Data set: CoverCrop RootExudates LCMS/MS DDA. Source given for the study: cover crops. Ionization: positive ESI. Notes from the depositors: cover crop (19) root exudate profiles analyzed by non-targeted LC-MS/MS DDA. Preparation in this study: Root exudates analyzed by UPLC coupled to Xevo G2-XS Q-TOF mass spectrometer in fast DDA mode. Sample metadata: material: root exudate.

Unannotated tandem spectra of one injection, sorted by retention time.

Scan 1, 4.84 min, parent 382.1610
99.009 / 35, 121.027 / 31, 135.080 / 28, 149.024 / 508, 150.027 / 85, 157.047 / 39, 179.036 / 21, 189.055 / 158, 189.067 / 44, 193.050 / 270, 207.066 / 999, 208.071 / 91, 251.091 / 159, 257.133 / 53, 265.108 / 459, 266.114 / 88, 300.083 / 22, 300.119 / 60, 300.131 / 46, 301.127 / 47

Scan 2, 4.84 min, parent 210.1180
82.066 / 437, 83.051 / 273, 91.057 / 209, 95.060 / 172, 100.075 / 726, 100.081 / 681, 101.083 / 176, 105.074 / 265, 107.041 / 241, 111.045 / 461, 115.056 / 309, 117.068 / 160, 122.096 / 317, 125.050 / 201, 127.059 / 164, 127.120 / 423, 127.128 / 403, 128.127 / 965, 128.136 / 525, 130.072 / 245, 140.103 / 169, 141.076 / 305, 152.070 / 313, 155.081 / 205, 165.072 / 999, 166.080 / 245, 167.075 / 333, 169.075 / 160, 180.111 / 245, 181.065 / 193, 183.083 / 167, 191.076 / 285, 192.074 / 205, 193.069 / 209, 194.094 / 180, 195.101 / 164

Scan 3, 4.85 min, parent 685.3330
120.081 / 257, 146.061 / 230, 151.113 / 27, 194.154 / 52, 208.099 / 21, 222.149 / 92, 240.161 / 182, 247.110 / 49, 265.119 / 999, 266.123 / 107, 385.213 / 37, 446.196 / 24, 486.262 / 108, 487.257 / 20, 504.270 / 461, 505.275 / 107

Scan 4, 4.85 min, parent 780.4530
89.061 / 148, 99.046 / 47, 111.045 / 60, 117.093 / 33, 129.064 / 31, 133.086 / 322, 133.095 / 96, 134.090 / 30, 155.070 / 135, 155.079 / 34, 173.083 / 54, 175.097 / 29, 177.111 / 136, 177.122 / 51, 195.125 / 46, 221.137 / 88, 239.155 / 46, 243.132 / 68, 283.179 / 35, 287.150 / 69, 303.151 / 39, 305.163 / 50, 331.179 / 30, 349.185 / 63, 353.226 / 28, 393.209 / 27, 419.223 / 36, 458.700 / 31, 463.267 / 34, 482.272 / 34, 525.287 / 52, 720.417 / 51, 763.435 / 999, 764.440 / 614, 765.436 / 37, 780.461 / 454

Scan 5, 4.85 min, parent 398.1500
70.067 / 66, 77.043 / 59, 91.055 / 125, 105.033 / 415, 112.084 / 51, 120.084 / 67, 122.054 / 75, 122.063 / 335, 135.069 / 58, 136.070 / 71, 146.061 / 999, 149.023 / 515, 158.092 / 68, 159.099 / 58, 165.055 / 93, 174.051 / 95, 174.058 / 70, 175.120 / 139, 182.055 / 53, 200.071 / 305, 201.096 / 212, 201.107 / 133, 207.064 / 208, 207.077 / 80, 229.068 / 53, 266.207 / 54, 283.169 / 52, 304.118 / 118, 305.162 / 162, 316.111 / 56, 316.127 / 97, 316.143 / 80, 316.160 / 58, 320.171 / 193, 321.185 / 62, 381.195 / 60

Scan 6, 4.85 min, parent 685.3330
120.081 / 262, 146.061 / 259, 222.150 / 92, 240.161 / 184, 247.108 / 66, 265.119 / 999, 266.122 / 112, 367.201 / 26, 385.225 / 36, 446.195 / 28, 486.261 / 112, 487.262 / 31, 504.271 / 446, 505.274 / 107

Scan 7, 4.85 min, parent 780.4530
89.059 / 37, 99.043 / 54, 125.058 / 51, 133.086 / 386, 137.059 / 38, 155.069 / 47, 155.075 / 121, 173.086 / 93, 177.108 / 158, 177.117 / 231, 181.093 / 52, 207.066 / 47, 215.095 / 48, 217.103 / 53, 243.120 / 40, 259.123 / 64, 287.150 / 43, 305.164 / 67, 331.176 / 42, 349.104 / 63, 371.227 / 54, 372.160 / 46, 393.209 / 77, 437.247 / 72, 463.159 / 49, 481.274 / 48, 572.716 / 43, 589.914 / 38, 675.384 / 39, 697.682 / 84, 757.632 / 37, 763.434 / 999, 764.439 / 251, 764.466 / 87, 765.441 / 38, 780.456 / 550

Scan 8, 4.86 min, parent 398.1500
77.039 / 91, 83.087 / 76, 105.036 / 470, 112.089 / 73, 118.069 / 70, 120.083 / 239, 122.062 / 290, 135.074 / 107, 136.072 / 83, 136.081 / 124, 146.061 / 999, 147.063 / 252, 149.023 / 928, 149.033 / 149, 150.100 / 73, 158.096 / 70, 159.102 / 75, 174.054 / 298, 174.064 / 162, 175.116 / 115, 200.072 / 478, 200.084 / 77, 201.097 / 160, 201.106 / 430, 207.066 / 605, 229.072 / 83, 231.135 / 68, 276.128 / 64, 282.182 / 73, 298.073 / 67, 304.124 / 101, 305.164 / 152, 306.163 / 91, 316.141 / 76, 317.123 / 104, 380.241 / 64

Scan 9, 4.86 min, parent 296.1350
88.040 / 23, 98.024 / 47, 155.119 / 27, 170.118 / 108, 180.103 / 65, 214.087 / 999, 214.124 / 70, 215.091 / 118, 237.199 / 26

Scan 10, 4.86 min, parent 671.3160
120.081 / 265, 146.061 / 174, 151.111 / 28, 194.154 / 54, 222.149 / 125, 233.095 / 25, 240.160 / 275, 241.165 / 33, 251.103 / 999, 252.106 / 103, 318.101 / 21, 367.205 / 53, 385.215 / 29, 472.248 / 94, 490.256 / 336, 491.260 / 71, 628.371 / 27, 671.318 / 28

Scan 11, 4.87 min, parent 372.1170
120.082 / 110, 121.029 / 31, 131.050 / 20, 149.024 / 999, 150.028 / 47, 207.066 / 283, 208.069 / 24

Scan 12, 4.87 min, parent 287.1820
98.098 / 40, 108.045 / 51, 123.055 / 225, 205.134 / 999, 206.138 / 107

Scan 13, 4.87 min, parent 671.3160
120.081 / 233, 146.061 / 179, 194.155 / 50, 212.164 / 22, 222.148 / 105, 233.093 / 28, 240.161 / 264, 241.164 / 22, 251.103 / 999, 252.106 / 73, 282.111 / 21, 318.100 / 22, 367.201 / 37, 385.215 / 34, 432.176 / 37, 472.247 / 107, 473.252 / 29, 490.255 / 290, 491.250 / 43, 628.376 / 28, 671.314 / 68

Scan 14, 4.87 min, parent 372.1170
120.081 / 101, 121.030 / 36, 131.050 / 21, 149.024 / 999, 150.028 / 64, 207.066 / 284, 208.070 / 24

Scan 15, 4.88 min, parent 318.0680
91.054 / 159, 108.085 / 109, 110.100 / 123, 114.101 / 107, 121.038 / 105, 121.076 / 127, 130.070 / 100, 136.083 / 105, 139.048 / 238, 139.056 / 175, 149.024 / 847, 149.031 / 248, 154.088 / 148, 155.078 / 103, 172.109 / 131, 176.152 / 120, 178.079 / 109, 182.080 / 110, 185.055 / 107, 192.082 / 258, 195.087 / 120, 199.093 / 103, 201.112 / 108, 217.104 / 151, 219.145 / 141, 219.159 / 190, 220.136 / 152, 221.129 / 999, 226.107 / 157, 232.175 / 180, 236.094 / 122, 236.166 / 223, 273.129 / 130, 273.139 / 110, 286.126 / 150, 301.155 / 129

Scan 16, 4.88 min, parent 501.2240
106.067 / 110, 112.090 / 131, 120.082 / 94, 133.088 / 85, 135.077 / 184, 135.086 / 108, 137.062 / 70, 146.060 / 999, 147.062 / 65, 149.023 / 124, 157.112 / 83, 158.093 / 219, 159.099 / 481, 172.120 / 65, 175.118 / 540, 201.094 / 175, 201.104 / 143, 203.117 / 75, 207.067 / 325, 208.067 / 84, 227.072 / 92, 231.132 / 133, 259.160 / 90, 265.114 / 314, 276.183 / 534, 286.120 / 67, 303.143 / 139, 305.160 / 784, 306.165 / 87, 320.172 / 846, 321.178 / 282, 338.140 / 70, 441.250 / 73, 456.223 / 822, 457.236 / 196, 484.229 / 118

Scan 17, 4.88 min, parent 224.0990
82.030 / 21, 83.084 / 26, 96.046 / 999, 97.049 / 28, 124.039 / 359, 124.046 / 104, 125.046 / 34, 141.068 / 37, 152.063 / 59, 166.073 / 20, 178.067 / 32, 178.123 / 117, 180.090 / 44, 182.083 / 27, 194.103 / 25, 195.101 / 26, 197.059 / 20, 206.113 / 24, 206.126 / 31, 207.089 / 25, 208.109 / 50, 208.119 / 40, 209.117 / 26

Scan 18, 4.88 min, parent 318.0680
106.070 / 113, 107.092 / 103, 110.066 / 103, 112.115 / 130, 121.031 / 281, 131.061 / 127, 134.094 / 213, 139.052 / 235, 146.067 / 137, 149.025 / 999, 160.109 / 103, 172.096 / 96, 174.055 / 108, 174.993 / 100, 176.063 / 98, 177.143 / 177, 178.081 / 270, 178.091 / 134, 206.135 / 117, 216.087 / 113, 217.071 / 149, 220.101 / 122, 220.150 / 144, 221.127 / 627, 221.138 / 231, 236.128 / 143, 236.163 / 232, 237.128 / 405, 237.140 / 290, 258.123 / 124, 259.162 / 100, 273.154 / 144, 282.090 / 206, 300.204 / 134, 301.159 / 136, 301.201 / 290

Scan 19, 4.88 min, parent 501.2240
87.079 / 69, 118.063 / 104, 120.087 / 85, 133.086 / 77, 135.075 / 117, 135.081 / 296, 143.103 / 80, 146.060 / 700, 146.067 / 260, 147.065 / 132, 149.027 / 169, 158.087 / 103, 158.096 / 80, 159.101 / 335, 175.119 / 394, 175.133 / 111, 201.097 / 171, 201.109 / 143, 207.064 / 72, 227.072 / 80, 231.136 / 109, 259.162 / 82, 265.111 / 342, 274.089 / 93, 276.184 / 435, 303.150 / 141, 305.161 / 440, 306.167 / 69, 320.173 / 999, 321.168 / 83, 321.188 / 148, 332.237 / 103, 456.223 / 623, 457.222 / 80, 457.240 / 83, 484.243 / 80

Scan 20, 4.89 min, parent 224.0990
55.055 / 38, 79.054 / 45, 82.030 / 114, 83.084 / 53, 96.044 / 999, 96.050 / 512, 116.121 / 61, 119.087 / 49, 121.038 / 43, 122.065 / 95, 124.039 / 681, 124.046 / 149, 129.071 / 44, 130.036 / 101, 136.053 / 36, 141.073 / 45, 147.086 / 36, 151.056 / 49, 152.066 / 64, 153.068 / 44, 169.092 / 53, 178.082 / 106, 178.125 / 194, 178.137 / 68, 179.068 / 39, 180.079 / 42, 180.088 / 170, 181.087 / 37, 182.077 / 68, 182.085 / 70, 195.107 / 42, 197.115 / 59, 206.115 / 66, 207.130 / 46, 208.114 / 126, 209.098 / 43

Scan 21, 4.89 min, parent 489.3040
76.053 / 49, 112.052 / 64, 120.068 / 22, 131.092 / 31, 149.024 / 22, 159.090 / 56, 159.118 / 21, 160.072 / 68, 177.100 / 299, 178.106 / 20, 207.064 / 33, 256.154 / 79, 265.116 / 28, 277.216 / 30, 280.191 / 33, 296.188 / 999, 297.190 / 118, 331.197 / 20, 360.255 / 83, 371.229 / 427, 372.232 / 99, 378.265 / 376, 379.274 / 54, 396.274 / 157, 396.293 / 35, 397.281 / 29, 435.290 / 27, 435.307 / 28, 436.306 / 21, 453.310 / 166, 453.334 / 20, 454.313 / 24, 471.317 / 121, 489.310 / 55

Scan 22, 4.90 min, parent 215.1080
74.023 / 418, 77.039 / 163, 83.084 / 140, 83.094 / 123, 91.054 / 280, 100.110 / 157, 111.042 / 203, 115.050 / 156, 118.063 / 140, 127.053 / 166, 128.064 / 165, 129.067 / 159, 130.062 / 200, 131.063 / 118, 133.076 / 220, 134.074 / 495, 134.096 / 999, 143.071 / 119, 143.078 / 171, 143.089 / 290, 144.086 / 124, 146.111 / 154, 152.059 / 203, 154.066 / 367, 157.092 / 297, 160.044 / 140, 160.112 / 174, 169.076 / 167, 169.085 / 133, 170.094 / 618, 170.105 / 190, 172.083 / 147, 172.107 / 154, 188.148 / 140, 200.146 / 463, 201.088 / 381

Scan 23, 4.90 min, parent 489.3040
76.051 / 56, 104.108 / 62, 149.023 / 62, 159.089 / 73, 160.074 / 136, 177.099 / 527, 178.110 / 37, 207.059 / 40, 207.070 / 105, 256.154 / 165, 256.167 / 57, 265.112 / 49, 277.215 / 48, 280.190 / 60, 295.227 / 54, 296.186 / 999, 297.182 / 33, 297.196 / 156, 331.195 / 56, 331.206 / 116, 360.256 / 142, 371.231 / 783, 372.235 / 67, 378.263 / 587, 379.266 / 90, 396.277 / 248, 397.280 / 40, 431.146 / 147, 435.293 / 40, 435.313 / 50, 453.308 / 278, 454.318 / 89, 471.313 / 110, 471.330 / 101, 472.322 / 48, 489.301 / 84

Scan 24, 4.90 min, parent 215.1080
74.024 / 161, 74.027 / 99, 83.087 / 197, 87.057 / 99, 91.052 / 81, 91.057 / 223, 92.062 / 100, 100.117 / 178, 103.051 / 97, 107.059 / 92, 115.052 / 203, 118.067 / 87, 121.104 / 79, 127.055 / 100, 128.051 / 81, 128.061 / 150, 128.068 / 137, 129.068 / 212, 129.075 / 78, 133.077 / 167, 134.073 / 183, 134.098 / 999, 141.836 / 100, 142.068 / 135, 144.075 / 95, 144.081 / 91, 144.087 / 80, 157.083 / 86, 157.093 / 122, 169.076 / 79, 170.096 / 572, 170.111 / 80, 171.093 / 103, 172.093 / 102, 175.053 / 104, 189.059 / 80

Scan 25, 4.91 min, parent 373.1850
89.061 / 999, 102.059 / 254, 120.081 / 258, 133.091 / 249, 134.096 / 250, 135.083 / 467, 145.098 / 322, 148.122 / 270, 149.024 / 737, 150.030 / 493, 153.080 / 294, 163.112 / 286, 173.136 / 314, 180.144 / 258, 181.074 / 238, 186.055 / 315, 189.102 / 391, 191.080 / 257, 191.090 / 244, 219.083 / 322, 221.094 / 359, 246.097 / 274, 254.236 / 262, 256.169 / 278, 258.119 / 258, 273.128 / 238, 273.162 / 371, 274.079 / 255, 291.136 / 310, 291.184 / 331, 292.097 / 350, 292.132 / 270, 292.153 / 576, 292.182 / 383, 331.179 / 290

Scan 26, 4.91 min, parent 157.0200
70.072 / 77, 71.014 / 56, 77.037 / 56, 89.039 / 28, 89.044 / 26, 100.012 / 25, 103.044 / 47, 103.058 / 225, 104.046 / 27, 115.055 / 214, 115.914 / 26, 116.047 / 79, 116.058 / 90, 126.047 / 27, 127.043 / 30, 127.053 / 206, 128.062 / 999, 129.065 / 96, 129.073 / 279, 130.062 / 121, 130.069 / 241, 130.078 / 44, 131.045 / 52, 140.053 / 29, 141.071 / 294, 142.072 / 218, 142.087 / 99, 143.070 / 67, 143.079 / 85

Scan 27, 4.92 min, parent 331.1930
69.070 / 999, 81.068 / 207, 83.086 / 550, 83.094 / 305, 93.070 / 162, 95.086 / 707, 97.072 / 470, 97.101 / 453, 106.033 / 216, 107.078 / 206, 107.087 / 910, 109.099 / 237, 111.081 / 751, 112.118 / 203, 119.087 / 275, 120.081 / 156, 125.140 / 258, 128.063 / 157, 133.094 / 152, 135.118 / 563, 138.129 / 172, 149.026 / 807, 150.040 / 388, 153.128 / 363, 163.098 / 229, 171.007 / 396, 188.047 / 172, 198.065 / 190, 207.069 / 210, 232.129 / 375, 233.119 / 188, 250.081 / 172, 250.119 / 224, 256.155 / 969, 290.216 / 157, 313.188 / 157

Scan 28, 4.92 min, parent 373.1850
89.060 / 999, 93.071 / 320, 112.109 / 241, 131.085 / 190, 133.084 / 586, 135.081 / 282, 136.082 / 201, 144.083 / 305, 149.022 / 320, 150.031 / 597, 160.086 / 338, 160.132 / 198, 177.120 / 338, 195.127 / 262, 198.102 / 212, 202.095 / 205, 217.099 / 252, 218.127 / 223, 219.077 / 503, 246.092 / 313, 248.138 / 255, 257.100 / 244, 263.157 / 350, 271.164 / 230, 273.175 / 363, 274.051 / 201, 274.156 / 490, 291.179 / 432, 292.094 / 216, 292.123 / 420, 292.151 / 654, 328.237 / 278, 338.222 / 234, 355.192 / 255, 365.202 / 205, 369.108 / 327

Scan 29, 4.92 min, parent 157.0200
65.042 / 22, 89.039 / 51, 90.037 / 40, 91.056 / 21, 99.008 / 31, 99.014 / 25, 101.045 / 31, 102.042 / 30, 103.028 / 47, 103.055 / 70, 104.058 / 56, 111.045 / 28, 115.051 / 76, 115.057 / 61, 116.053 / 161, 116.068 / 40, 117.079 / 31, 118.043 / 26, 126.053 / 36, 126.828 / 20, 127.057 / 432, 128.064 / 999, 129.061 / 167, 129.070 / 149, 130.062 / 239, 130.073 / 94, 131.052 / 50, 141.069 / 185, 141.078 / 50, 142.063 / 48, 142.075 / 78, 143.071 / 91, 143.079 / 98, 155.071 / 20

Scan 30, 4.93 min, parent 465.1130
129.054 / 37, 149.026 / 40, 193.052 / 33, 207.060 / 45, 207.072 / 86, 229.069 / 54, 251.092 / 70, 265.113 / 67, 365.122 / 999, 366.124 / 134, 377.083 / 29, 447.230 / 36

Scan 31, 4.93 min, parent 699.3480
120.081 / 400, 146.061 / 143, 149.098 / 62, 203.090 / 22, 206.123 / 48, 207.067 / 27, 224.131 / 192, 225.134 / 21, 242.139 / 212, 277.155 / 999, 278.161 / 116, 361.212 / 28, 369.184 / 87, 387.190 / 24, 442.227 / 20, 518.287 / 435, 519.293 / 104

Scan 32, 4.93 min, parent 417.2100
136.075 / 53, 149.026 / 315, 178.061 / 34, 184.076 / 112, 190.131 / 44, 204.978 / 97, 207.065 / 165, 207.078 / 49, 208.073 / 56, 216.099 / 42, 218.046 / 64, 223.077 / 32, 235.069 / 54, 235.081 / 56, 236.056 / 109, 253.083 / 37, 255.222 / 33, 256.082 / 31, 258.995 / 34, 263.024 / 42, 271.149 / 48, 273.200 / 32, 317.037 / 38, 317.150 / 191, 318.071 / 74, 318.160 / 58, 335.110 / 52, 335.127 / 35, 335.161 / 999, 336.090 / 135, 336.159 / 54, 336.178 / 40, 361.037 / 82, 373.183 / 33, 399.228 / 32, 400.262 / 61

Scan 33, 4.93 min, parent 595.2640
105.028 / 43, 105.033 / 87, 130.067 / 56, 136.077 / 36, 146.059 / 32, 149.018 / 79, 149.025 / 251, 157.050 / 213, 165.048 / 40, 167.041 / 44, 207.067 / 999, 208.064 / 44, 208.078 / 70, 234.161 / 38, 234.180 / 32, 263.119 / 667, 264.125 / 58, 265.102 / 126, 265.114 / 158, 270.180 / 65, 291.110 / 87, 291.124 / 49, 303.145 / 38, 320.170 / 33, 320.180 / 77, 344.110 / 34, 371.230 / 744, 372.229 / 85, 372.244 / 42, 381.127 / 36, 416.254 / 43, 496.171 / 36, 501.245 / 618, 502.255 / 128, 506.250 / 32, 577.294 / 35

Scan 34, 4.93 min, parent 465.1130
129.054 / 30, 229.072 / 88, 251.093 / 88, 265.105 / 50, 277.071 / 61, 365.121 / 999, 366.126 / 104

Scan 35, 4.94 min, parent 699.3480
120.081 / 289, 121.084 / 30, 146.060 / 88, 167.111 / 48, 206.114 / 22, 207.067 / 21, 224.128 / 141, 225.134 / 26, 242.139 / 211, 277.156 / 999, 278.159 / 97, 361.214 / 22, 369.183 / 106, 387.196 / 23, 518.289 / 372, 519.289 / 98

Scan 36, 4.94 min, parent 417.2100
112.113 / 76, 120.081 / 94, 136.073 / 129, 136.082 / 130, 149.023 / 611, 149.033 / 257, 150.024 / 102, 150.034 / 78, 177.105 / 75, 184.074 / 348, 193.056 / 105, 204.979 / 134, 204.989 / 73, 207.064 / 471, 208.075 / 109, 218.044 / 96, 231.021 / 81, 235.071 / 127, 236.060 / 96, 251.081 / 74, 252.097 / 97, 255.065 / 84, 263.020 / 72, 263.032 / 111, 265.107 / 67, 289.691 / 66, 305.151 / 63, 317.031 / 66, 317.148 / 365, 335.159 / 999, 336.086 / 122, 336.130 / 64, 336.160 / 189, 361.023 / 146, 372.182 / 99, 417.207 / 288

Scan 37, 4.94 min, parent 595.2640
87.079 / 33, 105.034 / 118, 130.061 / 54, 130.067 / 34, 136.078 / 47, 146.063 / 55, 149.024 / 328, 157.049 / 172, 159.102 / 98, 175.120 / 42, 182.083 / 52, 184.076 / 45, 207.067 / 992, 208.062 / 48, 208.073 / 111, 263.120 / 860, 264.121 / 88, 264.134 / 81, 265.107 / 221, 265.123 / 58, 270.178 / 54, 270.189 / 54, 291.112 / 181, 292.113 / 31, 303.151 / 45, 320.174 / 110, 321.175 / 52, 371.230 / 724, 372.238 / 167, 381.118 / 101, 396.180 / 29, 481.217 / 40, 501.248 / 999, 502.249 / 230, 503.256 / 59, 578.226 / 41

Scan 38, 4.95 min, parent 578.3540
89.060 / 499, 103.076 / 930, 123.053 / 251, 133.084 / 503, 133.091 / 799, 137.091 / 158, 147.066 / 193, 147.100 / 766, 149.026 / 761, 149.109 / 219, 150.031 / 281, 162.080 / 210, 177.105 / 439, 177.118 / 307, 187.103 / 184, 191.114 / 225, 207.065 / 915, 207.079 / 304, 229.055 / 170, 251.094 / 178, 265.105 / 471, 300.184 / 243, 331.088 / 239, 423.217 / 158, 430.240 / 155, 436.272 / 237, 453.119 / 181, 454.229 / 155, 475.136 / 193, 502.154 / 170, 535.290 / 178, 557.244 / 225, 561.274 / 358, 561.317 / 158, 578.356 / 999

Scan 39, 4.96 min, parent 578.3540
89.061 / 280, 103.069 / 217, 120.085 / 134, 130.067 / 163, 133.087 / 999, 147.104 / 363, 149.020 / 199, 177.094 / 216, 201.081 / 213, 207.068 / 909, 215.089 / 151, 215.114 / 193, 231.113 / 137, 265.107 / 637, 266.122 / 218, 282.699 / 137, 300.083 / 158, 311.189 / 149, 318.126 / 146, 318.187 / 232, 331.089 / 254, 338.199 / 151, 440.162 / 161, 465.145 / 259, 479.165 / 149, 479.198 / 141, 483.007 / 206, 503.225 / 162, 511.715 / 216, 560.322 / 192, 561.134 / 210, 561.160 / 149, 561.206 / 149, 561.241 / 280, 561.292 / 163, 578.351 / 319

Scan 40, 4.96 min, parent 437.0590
100.112 / 77, 112.113 / 61, 114.094 / 68, 135.083 / 81, 148.120 / 71, 149.024 / 994, 156.074 / 58, 172.131 / 61, 196.064 / 58, 204.993 / 76, 205.052 / 128, 205.144 / 71, 207.065 / 999, 207.079 / 282, 209.076 / 57, 223.060 / 88, 245.041 / 146, 254.213 / 62, 265.108 / 258, 265.120 / 188, 273.088 / 81, 288.173 / 59, 305.082 / 69, 337.113 / 67, 338.123 / 68, 338.148 / 58, 344.155 / 79, 355.133 / 85, 356.109 / 237, 356.135 / 72, 363.197 / 133, 371.234 / 58, 402.232 / 118, 419.213 / 92, 419.247 / 67, 420.219 / 101
